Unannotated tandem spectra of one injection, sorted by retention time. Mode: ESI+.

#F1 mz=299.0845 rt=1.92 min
msms = [(83.9758,6),(84.0446,8),(84.0823,6),(91.0550,7),(94.0423,9),(97.0291,10),(108.9165,7),(119.0349,24),(120.0807,6),(132.0783,5),(136.0651,100),(137.0447,23),(139.9875,5),(152.9842,4),(162.0908,6),(173.1299,5),(186.1030,9),(191.1237,4),(197.0253,3),(203.2310,7),(204.0905,6),(209.8913,5),(224.8897,7),(226.8723,4),(243.0489,5),(250.0797,5),(258.0621,7),(275.1427,8)]

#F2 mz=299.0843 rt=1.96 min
msms = [(82.0426,8),(82.0677,10),(84.0792,6),(107.0759,6),(119.0368,27),(119.0891,8),(125.0733,7),(129.1017,7),(129.1410,5),(131.0729,4),(135.9053,4),(136.0209,7),(136.0627,100),(140.1342,3),(165.0325,8),(168.9782,7),(178.0685,10),(178.9962,8),(188.1120,8),(199.1033,9),(202.0808,6),(220.8916,3),(250.0624,6),(250.9338,6),(252.9813,10),(269.9814,8),(271.0375,7),(272.1302,8)]

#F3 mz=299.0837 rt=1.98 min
msms = [(81.0708,5),(84.0448,9),(84.0846,5),(86.0970,5),(90.9052,6),(93.0469,6),(94.0451,9),(97.0655,5),(98.9893,8),(106.0477,7),(109.0607,6),(119.0391,13),(122.9075,7),(129.1066,6),(136.0238,7),(136.0631,100),(136.9013,4),(137.0463,11),(137.0647,5),(144.0605,6),(162.1390,4),(164.9831,4),(174.0239,5),(215.0349,5),(229.1626,6),(236.0028,5),(266.9655,4),(276.9746,4)]

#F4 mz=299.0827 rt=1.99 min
msms = [(80.0557,6),(84.0839,7),(86.0959,10),(102.0335,8),(110.0756,7),(112.0856,8),(119.0356,5),(122.0589,13),(130.0690,14),(136.0620,100),(144.0456,6),(146.9630,9),(146.9949,7),(169.1326,6),(173.1269,5),(179.0776,9),(188.9466,6),(195.0547,7),(206.9297,6),(218.9964,6),(219.1878,10),(265.1630,8),(268.0996,5)]

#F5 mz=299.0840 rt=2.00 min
msms = [(82.0758,4),(84.0814,16),(86.0969,5),(90.9481,3),(94.0429,7),(97.0298,16),(102.9579,3),(111.0991,4),(112.0879,3),(112.1155,4),(115.0888,3),(119.0377,16),(120.0389,10),(129.1037,3),(130.0701,4),(133.0053,3),(136.0630,100),(137.0395,8),(155.0551,4),(156.0712,4),(190.9623,4),(214.0712,3),(220.8890,4),(235.0011,5),(258.2653,4),(287.8965,4)]

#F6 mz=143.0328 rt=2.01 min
msms = [(84.0823,37),(84.9627,66),(86.0994,51),(89.0374,37),(90.9500,72),(91.0544,36),(97.9695,35),(113.0275,33),(115.0538,100),(116.0620,23),(117.0666,40),(132.9692,31),(133.0119,14),(136.9556,31),(140.9908,44)]

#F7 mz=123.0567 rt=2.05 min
msms = [(78.0347,5),(80.0508,73),(96.0462,21),(105.0452,2),(123.0572,100)]

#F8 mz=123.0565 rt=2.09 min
msms = [(78.0338,11),(80.0510,92),(95.0638,3),(96.0459,18),(105.0450,2),(105.0703,3),(106.0301,2),(123.0566,100)]

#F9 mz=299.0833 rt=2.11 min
msms = [(84.0815,10),(97.0288,3),(110.0714,3),(119.0360,13),(136.0627,100),(137.0496,7),(137.0615,7)]

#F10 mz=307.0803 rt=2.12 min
msms = [(76.0245,5),(84.0468,6),(84.0817,42),(84.9613,4),(85.0865,5),(85.8727,4),(86.0982,5),(91.0545,5),(92.0242,6),(97.0312,8),(97.0775,10),(110.0357,31),(110.0694,11),(112.0555,4),(113.0744,4),(119.0344,9),(129.1036,10),(134.0460,6),(135.0316,46),(136.0632,100),(137.0452,8),(137.0714,8),(141.0956,4),(152.0578,96),(153.0431,32),(154.0465,5),(169.0990,4),(194.9074,4)]

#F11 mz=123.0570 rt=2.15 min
msms = [(78.0355,10),(80.0512,76),(81.0545,2),(95.0503,2),(96.0468,21),(105.0505,3),(106.0281,2),(123.0567,100)]

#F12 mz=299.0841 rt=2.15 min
msms = [(84.0825,15),(86.0981,4),(94.0422,2),(97.0293,4),(110.0741,4),(119.0370,17),(136.0632,100),(137.0499,9)]

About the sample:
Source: Mus musculus
Mass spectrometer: maXis
Dataset: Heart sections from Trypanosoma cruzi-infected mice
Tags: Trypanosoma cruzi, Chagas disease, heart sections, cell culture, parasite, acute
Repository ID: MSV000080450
